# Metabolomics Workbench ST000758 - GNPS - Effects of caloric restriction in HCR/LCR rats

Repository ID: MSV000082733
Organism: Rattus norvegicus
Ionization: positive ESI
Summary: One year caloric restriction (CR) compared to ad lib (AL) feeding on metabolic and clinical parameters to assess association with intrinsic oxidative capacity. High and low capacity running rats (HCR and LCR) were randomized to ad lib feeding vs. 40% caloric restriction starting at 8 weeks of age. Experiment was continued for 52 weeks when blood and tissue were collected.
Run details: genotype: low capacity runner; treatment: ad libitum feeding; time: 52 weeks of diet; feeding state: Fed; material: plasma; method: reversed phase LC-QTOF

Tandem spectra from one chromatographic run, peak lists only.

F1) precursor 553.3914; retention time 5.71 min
peak 553.3875 999
peak 313.1816 204
peak 441.2134 51
peak 535.4094 35
peak 440.2014 29
peak 497.2700 27
peak 369.3348 23
peak 167.0829 23
peak 551.6535 21
peak 497.2888 13
peak 369.3593 12
peak 372.1102 9

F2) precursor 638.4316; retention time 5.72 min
peak 638.4322 999
peak 621.3086 587
peak 565.2509 182
peak 88.1120 161
peak 509.1870 112
peak 369.3524 50
peak 453.1175 43
peak 223.0500 42
peak 603.5125 30
peak 335.1756 22
peak 215.1401 18

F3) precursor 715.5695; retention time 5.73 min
peak 715.5685 999
peak 184.0722 328
peak 383.3258 94
peak 697.5269 85
peak 369.3461 41
peak 383.3465 21
peak 369.3632 21
peak 611.3093 18
peak 124.9980 16
peak 384.3259 14
peak 324.3261 13

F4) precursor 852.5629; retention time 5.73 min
peak 834.5972 999
peak 852.5572 739
peak 184.0734 214
peak 792.4190 57
peak 793.4940 45

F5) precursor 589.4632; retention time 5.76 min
peak 589.4670 999
peak 370.3511 119
peak 59.0625 107
peak 369.3492 91
peak 485.4289 58
peak 587.5605 43
peak 572.4894 42

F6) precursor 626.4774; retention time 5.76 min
peak 626.4741 999
peak 369.3531 737
peak 591.5006 613
peak 335.2548 141
peak 313.2715 132
peak 573.4875 91
peak 566.4524 49
peak 509.2068 46
peak 369.3856 39
peak 608.4681 38
peak 147.1154 37
peak 261.2169 37
peak 223.1095 30
peak 370.3548 29
peak 205.1964 29
peak 81.0732 28
peak 259.2434 25
peak 573.4641 24

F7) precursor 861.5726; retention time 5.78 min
peak 801.5444 999
peak 219.1735 144
peak 844.5342 96
peak 780.5426 89
peak 825.5687 71
peak 770.5123 69
peak 799.5235 67
peak 799.4783 60
peak 524.2751 57
peak 575.2568 43
peak 519.2079 40
peak 184.0675 40
peak 756.5305 39
peak 687.3957 37
peak 593.3718 35
peak 801.4866 33
peak 825.6113 31
peak 806.5090 30

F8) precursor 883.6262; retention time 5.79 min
peak 883.6190 999
peak 823.5245 164
peak 709.5786 85
peak 821.5023 58
peak 100.1133 51
peak 304.0189 51
peak 823.4905 39
peak 353.3522 22
peak 492.3280 19
peak 553.3797 16
peak 720.4285 16
peak 720.4550 16
peak 606.5530 14
peak 104.1065 6

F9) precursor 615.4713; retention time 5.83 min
peak 615.4784 999
peak 370.3560 173
peak 369.3541 131
peak 59.0629 58
peak 597.4597 55
peak 598.4568 35
peak 564.3527 34
peak 580.3714 33
peak 598.4022 26
peak 415.2547 25
peak 416.2516 21
peak 413.2657 16
peak 598.3593 13
peak 597.5188 13
peak 135.1159 11
peak 450.9557 11
peak 413.2814 11
peak 147.1209 10

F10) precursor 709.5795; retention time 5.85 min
peak 709.5801 999
peak 650.5085 351
peak 526.5162 164
peak 496.5038 28
peak 502.4964 24
peak 520.5076 19
peak 280.2625 11

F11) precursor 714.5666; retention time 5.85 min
peak 703.5790 999
peak 666.4789 599
peak 184.0739 322
peak 542.4972 182
peak 502.4928 168
peak 369.3515 99
peak 670.4778 53
peak 667.4765 53
peak 301.1343 45
peak 685.0325 40
peak 670.4497 40
peak 520.4904 35

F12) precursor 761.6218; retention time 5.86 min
peak 703.5727 999
peak 184.0733 310
peak 761.6199 204
peak 542.4951 30

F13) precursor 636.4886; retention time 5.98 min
peak 636.4934 999
peak 184.0728 85
peak 370.3566 47
peak 618.4811 40
peak 369.3672 31
peak 601.4393 30
peak 601.4739 30
peak 371.3517 27
peak 104.1049 27
peak 369.3536 23
peak 619.5109 20
peak 88.1153 11
peak 167.0314 10
peak 148.1205 10
peak 556.4390 10

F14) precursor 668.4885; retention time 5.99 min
peak 633.5024 999
peak 650.4796 810
peak 369.3491 745
peak 651.3498 473
peak 633.4857 333
peak 341.2972 318
peak 369.3658 153
peak 88.1180 75
peak 159.0825 67
peak 397.3105 53
peak 278.1935 44
peak 193.1937 37
peak 59.0610 30

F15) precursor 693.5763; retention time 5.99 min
peak 693.5710 999
peak 59.0627 65
peak 675.5131 57
peak 369.3531 34
peak 573.2620 21
peak 340.2824 16

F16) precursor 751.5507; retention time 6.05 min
peak 692.4982 999
peak 568.5060 689
peak 383.3300 657
peak 384.3337 263
peak 734.5417 258
peak 369.3513 209
peak 733.5457 153
peak 716.5389 146
peak 370.3543 122
peak 698.5337 95
peak 368.3407 44
peak 367.3364 40
peak 691.4420 38
peak 656.4652 35

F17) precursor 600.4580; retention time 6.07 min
peak 369.3515 999
peak 600.4636 409
peak 583.4305 65
peak 175.1476 44
peak 161.1329 40
peak 371.3594 31

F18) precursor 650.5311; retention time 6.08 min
peak 615.4995 999
peak 633.5103 236
peak 313.2711 185
peak 650.5261 184
peak 369.3508 115
peak 339.2926 71
peak 597.4898 68
peak 590.4374 62
peak 277.2232 43
peak 285.2159 39
peak 179.1416 31
peak 351.2566 31

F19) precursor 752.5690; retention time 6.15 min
peak 383.3300 999
peak 369.3499 491
peak 367.3374 354
peak 699.5392 209
peak 717.5427 208
peak 735.5511 138
peak 384.3331 87
peak 716.5585 80
peak 735.5836 78
peak 734.5602 74
peak 331.1919 58
peak 717.5740 57
peak 681.5395 54
peak 439.3437 47
peak 349.2015 47
peak 194.1545 44
peak 315.1961 40
peak 734.6025 37

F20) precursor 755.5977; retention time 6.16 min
peak 755.5995 999
peak 184.0739 319
peak 696.4647 260
peak 572.4734 121
peak 368.3388 77
peak 367.3363 61
peak 369.3515 61
peak 146.9820 42
peak 550.4799 41
peak 517.3046 37
peak 370.3509 34
peak 695.4947 31
peak 720.5524 29
peak 458.2323 29
peak 737.6289 24
peak 549.4824 21
peak 753.1870 16
peak 702.5643 16

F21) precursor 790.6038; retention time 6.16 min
peak 732.5518 999
peak 369.3520 700
peak 184.0731 285
peak 404.3889 274
peak 370.3576 59

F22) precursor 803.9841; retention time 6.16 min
peak 782.5681 999
peak 783.5718 998
peak 413.2658 934
peak 184.0753 435
peak 370.3560 435
peak 745.4686 367
peak 369.3498 343
peak 773.5629 327
peak 621.4954 294
peak 784.5817 279
peak 785.5853 241
peak 621.4719 155
peak 768.5510 100
peak 801.9624 77
peak 185.0757 74
peak 718.5490 73
peak 714.5180 73
peak 661.1235 70

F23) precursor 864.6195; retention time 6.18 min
peak 806.5678 999
peak 864.6187 220
peak 184.0738 132

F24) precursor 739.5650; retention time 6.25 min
peak 739.5709 999
peak 680.4991 270
peak 556.5060 155
peak 368.3336 9
peak 367.3347 9

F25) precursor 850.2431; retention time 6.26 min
peak 850.2484 999
peak 355.0703 339
peak 371.1019 254
peak 445.1207 164
peak 815.2119 137
peak 429.0895 124
peak 341.0189 71
peak 281.0515 67
peak 503.1032 50
peak 297.0835 34
peak 223.0647 30
peak 519.1406 30
peak 266.9981 25
peak 577.1238 21
peak 359.0306 15
peak 299.0614 13
peak 285.0077 12

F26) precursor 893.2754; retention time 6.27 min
peak 833.5025 999
peak 806.5811 519
peak 184.0710 416
peak 876.4867 377
peak 806.5513 328
peak 782.5763 267
peak 876.5431 235
peak 780.5305 222
peak 804.5421 135
peak 778.0464 133
peak 758.5699 131
peak 526.3249 110
peak 478.3183 104
peak 59.0641 101
peak 369.3886 92

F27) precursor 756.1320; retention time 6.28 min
peak 184.0738 999
peak 369.3528 501
peak 655.3270 267
peak 86.1006 48

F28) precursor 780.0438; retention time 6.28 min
peak 759.5701 999
peak 758.5671 757
peak 184.0732 443
peak 760.5723 340
peak 721.4781 56
peak 185.0769 49
peak 597.4863 42

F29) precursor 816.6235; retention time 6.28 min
peak 758.5674 999
peak 816.6179 179
peak 184.0735 125

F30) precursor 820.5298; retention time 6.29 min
peak 820.5304 999
peak 761.4516 157
peak 184.0726 97
peak 762.5823 84
peak 789.5407 78
peak 478.3253 39
peak 637.4508 26
peak 637.4176 25
peak 758.5692 20
peak 782.5643 18
peak 369.3571 17
peak 761.5761 16
peak 575.4963 15
peak 812.0463 15
peak 808.5860 15
peak 781.5391 14
peak 780.5609 14
peak 759.6001 14
